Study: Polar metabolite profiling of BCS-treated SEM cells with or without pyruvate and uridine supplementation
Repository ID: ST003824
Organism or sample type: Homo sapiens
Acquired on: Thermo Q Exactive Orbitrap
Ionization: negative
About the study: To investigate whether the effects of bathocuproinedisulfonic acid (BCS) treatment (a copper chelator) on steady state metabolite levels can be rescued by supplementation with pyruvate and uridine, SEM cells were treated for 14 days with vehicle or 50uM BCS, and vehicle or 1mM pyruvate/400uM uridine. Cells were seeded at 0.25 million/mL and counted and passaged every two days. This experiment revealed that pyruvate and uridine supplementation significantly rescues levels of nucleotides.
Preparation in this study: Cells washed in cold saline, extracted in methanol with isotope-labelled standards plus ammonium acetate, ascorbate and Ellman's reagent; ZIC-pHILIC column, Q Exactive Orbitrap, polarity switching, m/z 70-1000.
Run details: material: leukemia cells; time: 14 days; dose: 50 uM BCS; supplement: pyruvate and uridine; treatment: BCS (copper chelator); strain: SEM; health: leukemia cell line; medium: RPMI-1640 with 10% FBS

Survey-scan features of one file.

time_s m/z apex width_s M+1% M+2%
216 294.960 1.2e6 29 - -
217 139.989 8.7e5 7 - -
217 261.958 7.0e5 21 - -
217 366.978 6.1e5 31 - -
217 94.996 4.6e5 16 - -
217 184.970 4.2e5 16 - -
217 426.702 4.0e5 8 - -
217 291.949 3.0e5 13 - -
217 392.986 2.7e5 33 - -
217 151.993 2.7e5 7 - -
217 186.965 2.4e5 6 - -
217 226.018 2.1e5 16 - -
217 184.895 1.7e5 15 - -
217 126.990 1.7e5 10 - -
217 108.995 1.6e5 12 - -
218 106.996 5.5e5 9 - -
218 216.933 4.5e5 31 - -
218 153.988 4.5e5 9 - -
218 187.960 3.8e5 22 - -
218 141.955 3.0e5 18 - -
218 825.913 2.7e5 6 - -
218 295.964 1.8e5 16 - -
219 426.998 7.8e5 29 - -
220 430.930 9.6e5 41 - -
220 844.898 5.2e5 10 - -
220 73.029 3.3e5 12 - -
220 231.955 2.8e5 3 - -
220 185.027 2.0e5 9 - -
221 340.954 6.7e5 24 - -
221 101.024 8.8e5 12 - -
221 184.953 4.7e5 6 - -
221 164.018 4.0e5 18 - -
221 384.944 3.9e5 15 - -
221 92.014 2.7e5 22 - -
221 293.953 2.7e5 13 - -
223 136.004 9.0e5 22 - -
223 153.007 8.6e5 34 - -
223 111.009 8.3e5 18 - -
223 195.004 7.5e5 73 - -
223 155.976 6.4e5 19 - -
223 156.966 5.8e5 25 - -
223 87.996 3.5e5 6 - -
223 153.039 2.4e5 6 - -
224 99.009 8.2e5 12 - -
224 106.996 7.7e5 6 - -
224 290.957 2.4e5 13 - -
226 82.996 5.1e5 15 - -
227 153.988 7.8e5 9 - -
229 139.023 8.2e5 12 - -
229 197.977 6.2e5 7 - -
230 395.050 7.0e5 9 - -
230 94.996 1.2e6 7 - -
230 416.946 5.6e5 18 - -
231 197.481 1.2e6 6 - -
231 87.996 9.7e5 6 - -
231 812.924 9.7e5 18 - -
233 262.984 8.5e5 10 - -
233 153.988 1.2e6 7 - -
233 214.995 7.2e5 9 - -
233 352.981 6.6e5 9 - -
234 128.964 1.2e6 19 - -
234 257.876 1.1e6 7 - -
234 205.974 9.8e5 7 - -
236 618.958 6.2e5 17 - -
236 259.949 2.0e5 6 - -
236 184.023 1.1e6 7 - -
236 200.956 6.3e5 32 - -
236 275.013 4.9e5 10 - -
237 258.098 7.8e5 7 - -
237 88.106 5.4e5 6 - -
237 364.992 5.3e5 13 - -
237 399.959 4.3e5 6 - -
239 112.987 1.3e6 12 - -
239 243.985 9.5e5 10 - -
239 168.045 9.2e5 15 - -
239 202.987 8.5e5 6 - -
239 178.996 8.0e5 6 - -
240 258.099 7.8e5 8 - -
240 87.996 1.2e6 9 - -
240 229.999 5.6e5 9 - -
242 154.996 1.1e6 25 - -
242 136.994 6.6e5 9 - -
242 293.175 5.9e5 4 - -
243 155.976 8.9e5 18 - -
243 246.985 8.0e5 3 - -
244 396.021 1.2e6 23 - -
244 395.925 7.8e5 21 - -
244 618.958 7.0e5 10 - -
244 260.013 5.8e5 7 - -
245 259.970 1.2e6 19 - -
245 184.965 9.2e5 7 - -
246 258.026 8.3e5 15 - -
246 812.923 1.3e6 18 - -
246 228.008 1.1e6 6 - -
246 188.984 8.6e5 9 - -
246 88.106 8.4e5 13 - -
246 310.977 7.4e5 7 - -
247 261.011 3.8e5 6 - -
248 214.995 8.8e5 10 - -
249 200.013 1.1e6 18 - -
